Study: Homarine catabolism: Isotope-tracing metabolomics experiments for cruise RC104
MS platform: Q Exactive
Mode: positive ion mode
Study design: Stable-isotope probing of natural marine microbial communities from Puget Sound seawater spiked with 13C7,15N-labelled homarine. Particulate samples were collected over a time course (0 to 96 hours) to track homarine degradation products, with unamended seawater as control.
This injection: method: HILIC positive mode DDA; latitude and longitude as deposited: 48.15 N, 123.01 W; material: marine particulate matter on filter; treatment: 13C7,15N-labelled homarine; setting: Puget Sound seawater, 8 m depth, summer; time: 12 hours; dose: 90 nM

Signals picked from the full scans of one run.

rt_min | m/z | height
4.44 | 138.055 | 1.1e4
4.44 | 221.095 | 9.8e3
4.44 | 128.047 | 7.2e3
4.47 | 125.036 | 1.1e4
4.47 | 89.080 | 9.4e3
4.47 | 202.217 | 7.9e3
4.51 | 176.092 | 4.3e4
4.51 | 211.108 | 1.2e4
4.51 | 177.055 | 1.1e4
4.51 | 131.057 | 1.0e4
4.51 | 213.094 | 7.6e3
4.54 | 99.056 | 1.3e4
4.54 | 215.088 | 8.4e3
4.59 | 144.138 | 3.5e4
4.59 | 158.081 | 1.2e4
4.59 | 141.088 | 7.2e3
4.59 | 194.154 | 7.1e3
4.61 | 255.164 | 1.5e4
4.61 | 117.102 | 1.0e4
4.64 | 192.077 | 4.8e4
4.64 | 246.054 | 1.2e4
4.64 | 446.072 | 7.7e3
4.66 | 137.069 | 1.4e4
4.66 | 144.065 | 9.3e3
4.66 | 270.111 | 7.3e3
4.66 | 294.145 | 6.8e3
4.69 | 127.033 | 4.7e4
4.69 | 115.087 | 3.8e4
4.69 | 112.062 | 1.1e4
4.79 | 189.123 | 2.9e4
4.79 | 211.108 | 1.3e4
4.79 | 304.284 | 6.9e3
4.81 | 610.184 | 6.9e3
4.83 | 216.060 | 1.8e4
4.83 | 213.094 | 8.6e3
4.83 | 273.114 | 7.1e3
4.83 | 330.264 | 6.7e3
4.88 | 232.154 | 1.6e4
4.88 | 274.111 | 8.1e3
4.88 | 170.129 | 6.9e3
